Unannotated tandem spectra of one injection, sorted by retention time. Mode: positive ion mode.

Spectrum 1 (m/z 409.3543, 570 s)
| mz | INTENSITY |
| --- | --- |
| 131.0901 | 46 |
| 147.1123 | 50 |
| 175.1486 | 51 |
| 177.1694 | 45 |
| 203.1512 | 57 |
| 233.1777 | 45 |
| 244.1415 | 45 |
| 251.0595 | 56 |
| 267.1857 | 45 |
| 269.2249 | 48 |
| 279.0293 | 52 |
| 295.2499 | 49 |
| 296.1124 | 57 |
| 296.2391 | 47 |
| 311.2612 | 50 |
| 319.2921 | 51 |
| 331.2176 | 47 |
| 345.6540 | 46 |
| 346.1759 | 44 |
| 356.2014 | 70 |
| 356.7125 | 48 |
| 369.2825 | 45 |
| 390.2047 | 47 |
| 391.3336 | 54 |
| 395.2537 | 49 |
| 407.1873 | 67 |
| 407.2336 | 46 |
| 407.3590 | 100 |

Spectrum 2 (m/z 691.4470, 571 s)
| mz | INTENSITY |
| --- | --- |
| 139.0794 | 6 |
| 164.1201 | 7 |
| 221.0773 | 10 |
| 226.9490 | 7 |
| 237.1067 | 7 |
| 249.1070 | 13 |
| 250.1145 | 6 |
| 281.0996 | 100 |
| 282.1038 | 12 |
| 289.2313 | 6 |
| 293.1003 | 8 |
| 307.1130 | 12 |
| 308.1442 | 6 |
| 309.1255 | 7 |
| 327.2346 | 6 |
| 335.1052 | 6 |
| 341.2979 | 6 |
| 351.2499 | 6 |
| 362.9247 | 7 |
| 415.2050 | 6 |
| 434.2920 | 7 |
| 491.9079 | 6 |
| 506.3410 | 6 |
| 688.4384 | 9 |
| 689.3774 | 11 |
| 689.4202 | 12 |
| 689.4495 | 21 |
| 689.5172 | 10 |

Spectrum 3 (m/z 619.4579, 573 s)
| mz | INTENSITY |
| --- | --- |
| 99.8531 | 24 |
| 111.0516 | 30 |
| 166.0789 | 25 |
| 196.1187 | 24 |
| 247.1304 | 24 |
| 250.7290 | 24 |
| 262.9286 | 25 |
| 281.7327 | 28 |
| 283.0572 | 24 |
| 285.2346 | 33 |
| 304.1190 | 26 |
| 335.1826 | 100 |
| 335.2694 | 27 |
| 336.1891 | 32 |
| 359.2740 | 24 |
| 363.2082 | 25 |
| 374.1991 | 25 |
| 389.3140 | 29 |
| 391.2052 | 73 |
| 429.2121 | 27 |
| 484.8887 | 27 |
| 551.4027 | 34 |
| 557.3729 | 29 |
| 593.8066 | 29 |
| 609.9108 | 39 |
| 613.8778 | 29 |
| 617.4083 | 62 |
| 617.9364 | 33 |

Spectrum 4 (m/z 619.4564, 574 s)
| mz | INTENSITY |
| --- | --- |
| 133.0990 | 13 |
| 139.1220 | 14 |
| 215.0864 | 14 |
| 224.1260 | 12 |
| 229.2171 | 12 |
| 234.1216 | 12 |
| 241.1845 | 14 |
| 254.1382 | 14 |
| 258.1645 | 12 |
| 276.1585 | 25 |
| 282.1441 | 12 |
| 285.2427 | 17 |
| 335.0475 | 14 |
| 335.1819 | 100 |
| 339.2886 | 14 |
| 391.2114 | 23 |
| 413.2131 | 13 |
| 483.8510 | 12 |
| 556.1666 | 13 |
| 561.9077 | 13 |
| 587.9191 | 13 |
| 590.5283 | 12 |
| 599.4855 | 12 |
| 616.3844 | 15 |
| 616.4698 | 23 |
| 617.4144 | 33 |
| 617.4529 | 29 |
| 617.9181 | 21 |

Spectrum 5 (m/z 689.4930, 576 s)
| mz | INTENSITY |
| --- | --- |
| 139.1170 | 48 |
| 158.9599 | 42 |
| 172.0310 | 45 |
| 200.9521 | 41 |
| 209.1323 | 70 |
| 226.9508 | 56 |
| 232.1064 | 41 |
| 237.1182 | 41 |
| 246.1331 | 51 |
| 261.1467 | 43 |
| 265.2474 | 40 |
| 286.1426 | 42 |
| 339.2870 | 43 |
| 341.2063 | 66 |
| 356.1531 | 48 |
| 377.2813 | 42 |
| 406.3297 | 58 |
| 415.8828 | 43 |
| 416.8819 | 45 |
| 421.6582 | 43 |
| 430.9142 | 42 |
| 499.7926 | 43 |
| 500.3722 | 99 |
| 501.3804 | 53 |
| 582.3846 | 60 |
| 607.0071 | 45 |
| 637.3685 | 43 |
| 687.4363 | 100 |

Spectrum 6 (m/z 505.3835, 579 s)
| mz | INTENSITY |
| --- | --- |
| 137.0910 | 28 |
| 175.1351 | 35 |
| 176.1533 | 29 |
| 177.0552 | 27 |
| 187.9762 | 26 |
| 191.0751 | 26 |
| 226.9435 | 26 |
| 234.1356 | 28 |
| 251.1221 | 28 |
| 253.1654 | 29 |
| 254.1401 | 38 |
| 301.1696 | 28 |
| 311.1975 | 30 |
| 360.8815 | 29 |
| 379.1690 | 31 |
| 387.3083 | 28 |
| 439.1516 | 28 |
| 464.1853 | 26 |
| 470.2771 | 28 |
| 470.7174 | 28 |
| 488.1705 | 27 |
| 497.7952 | 28 |
| 501.7953 | 32 |
| 502.4870 | 100 |
| 502.6071 | 27 |
| 503.2628 | 45 |
| 503.3639 | 62 |
| 503.4998 | 61 |

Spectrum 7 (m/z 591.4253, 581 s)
| mz | INTENSITY |
| --- | --- |
| 107.9750 | 30 |
| 128.0587 | 22 |
| 141.0105 | 26 |
| 151.0799 | 23 |
| 154.9575 | 22 |
| 169.1917 | 28 |
| 171.1337 | 22 |
| 191.1028 | 100 |
| 192.1029 | 42 |
| 193.0863 | 28 |
| 200.9556 | 23 |
| 209.1088 | 27 |
| 223.0864 | 22 |
| 229.1558 | 23 |
| 235.0839 | 26 |
| 268.8439 | 21 |
| 315.0825 | 23 |
| 320.8617 | 23 |
| 339.2900 | 24 |
| 397.8890 | 22 |
| 407.1449 | 24 |
| 457.3586 | 24 |
| 468.2510 | 25 |
| 523.3059 | 24 |
| 533.3364 | 29 |
| 547.2375 | 23 |
| 574.3819 | 26 |
| 589.3925 | 29 |

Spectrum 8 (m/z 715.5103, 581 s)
| mz | INTENSITY |
| --- | --- |
| 158.9644 | 11 |
| 163.0710 | 11 |
| 172.0332 | 13 |
| 179.1085 | 12 |
| 186.0485 | 15 |
| 200.9528 | 14 |
| 226.9459 | 18 |
| 251.9146 | 12 |
| 292.1151 | 11 |
| 305.1811 | 13 |
| 328.1707 | 11 |
| 350.2126 | 11 |
| 373.1886 | 13 |
| 397.1946 | 12 |
| 401.2628 | 12 |
| 432.3381 | 18 |
| 438.3759 | 13 |
| 446.8887 | 13 |
| 461.2339 | 11 |
| 464.2585 | 13 |
| 484.2430 | 12 |
| 526.3867 | 100 |
| 527.3841 | 49 |
| 558.8522 | 12 |
| 583.3942 | 11 |
| 608.4121 | 31 |
| 712.4252 | 12 |
| 713.4608 | 19 |

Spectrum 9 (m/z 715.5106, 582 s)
| mz | INTENSITY |
| --- | --- |
| 134.9973 | 14 |
| 155.1038 | 17 |
| 173.0431 | 16 |
| 174.9537 | 16 |
| 193.0532 | 17 |
| 214.1555 | 16 |
| 247.1579 | 25 |
| 270.1642 | 15 |
| 287.1565 | 14 |
| 298.9067 | 15 |
| 299.1352 | 15 |
| 337.2833 | 14 |
| 354.1796 | 17 |
| 355.1991 | 15 |
| 363.2869 | 15 |
| 389.1560 | 15 |
| 415.3087 | 14 |
| 458.3725 | 22 |
| 461.2466 | 32 |
| 526.3867 | 100 |
| 527.3887 | 26 |
| 528.4547 | 15 |
| 542.5850 | 14 |
| 598.3437 | 16 |
| 608.4034 | 41 |
| 609.4093 | 27 |
| 639.4645 | 15 |
| 713.4489 | 39 |

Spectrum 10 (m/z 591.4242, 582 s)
| mz | INTENSITY |
| --- | --- |
| 131.0308 | 30 |
| 152.0773 | 37 |
| 153.0878 | 33 |
| 184.8867 | 29 |
| 191.1029 | 100 |
| 193.0873 | 39 |
| 195.1105 | 35 |
| 201.0940 | 31 |
| 244.1228 | 32 |
| 249.7335 | 32 |
| 253.1154 | 41 |
| 307.1873 | 29 |
| 313.3223 | 29 |
| 336.2569 | 36 |
| 339.2830 | 64 |
| 343.2529 | 29 |
| 375.2538 | 40 |
| 388.8576 | 45 |
| 456.8398 | 33 |
| 476.2920 | 29 |
| 521.4140 | 35 |
| 524.3632 | 37 |
| 531.3824 | 33 |
| 533.3420 | 83 |
| 554.8652 | 29 |
| 574.3585 | 30 |
| 589.3845 | 33 |
| 589.4215 | 45 |

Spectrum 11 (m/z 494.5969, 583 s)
| mz | INTENSITY |
| --- | --- |
| 109.1009 | 41 |
| 125.0918 | 41 |
| 147.1114 | 35 |
| 171.1181 | 34 |
| 226.9507 | 100 |
| 242.2823 | 54 |
| 266.8407 | 41 |
| 274.8029 | 36 |
| 288.9203 | 56 |
| 293.7639 | 48 |
| 301.7244 | 36 |
| 332.2323 | 39 |
| 354.1906 | 34 |
| 356.2913 | 44 |
| 362.9264 | 45 |
| 373.1437 | 39 |
| 373.3129 | 35 |
| 414.8800 | 35 |
| 425.3230 | 59 |
| 451.7897 | 35 |
| 453.7775 | 68 |
| 455.3433 | 66 |
| 463.7741 | 37 |
| 480.7282 | 35 |
| 491.2496 | 59 |
| 491.3296 | 53 |
| 492.3028 | 63 |
| 492.5492 | 61 |

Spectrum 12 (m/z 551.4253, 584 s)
| mz | INTENSITY |
| --- | --- |
| 117.0835 | 60 |
| 120.9571 | 47 |
| 133.0617 | 62 |
| 135.0851 | 51 |
| 186.0629 | 49 |
| 195.0945 | 53 |
| 215.1644 | 53 |
| 223.1488 | 46 |
| 243.9983 | 51 |
| 257.1954 | 53 |
| 258.1350 | 54 |
| 279.1288 | 48 |
| 280.8940 | 54 |
| 295.1515 | 65 |
| 295.2052 | 45 |
| 347.2615 | 53 |
| 413.2681 | 45 |
| 416.2664 | 76 |
| 421.2732 | 59 |
| 460.7487 | 49 |
| 481.2598 | 100 |
| 508.5432 | 56 |
| 515.3596 | 45 |
| 518.5816 | 47 |
| 540.2876 | 60 |
| 549.2435 | 47 |
| 549.3241 | 46 |
| 549.3696 | 84 |

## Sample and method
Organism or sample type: Cyanobacteria
Acquired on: maXis
Preparation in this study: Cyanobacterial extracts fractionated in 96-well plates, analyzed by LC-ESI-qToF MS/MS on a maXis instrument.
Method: LC-ESI-qToF MS/MS, maXis
Study: Cyanobacteria
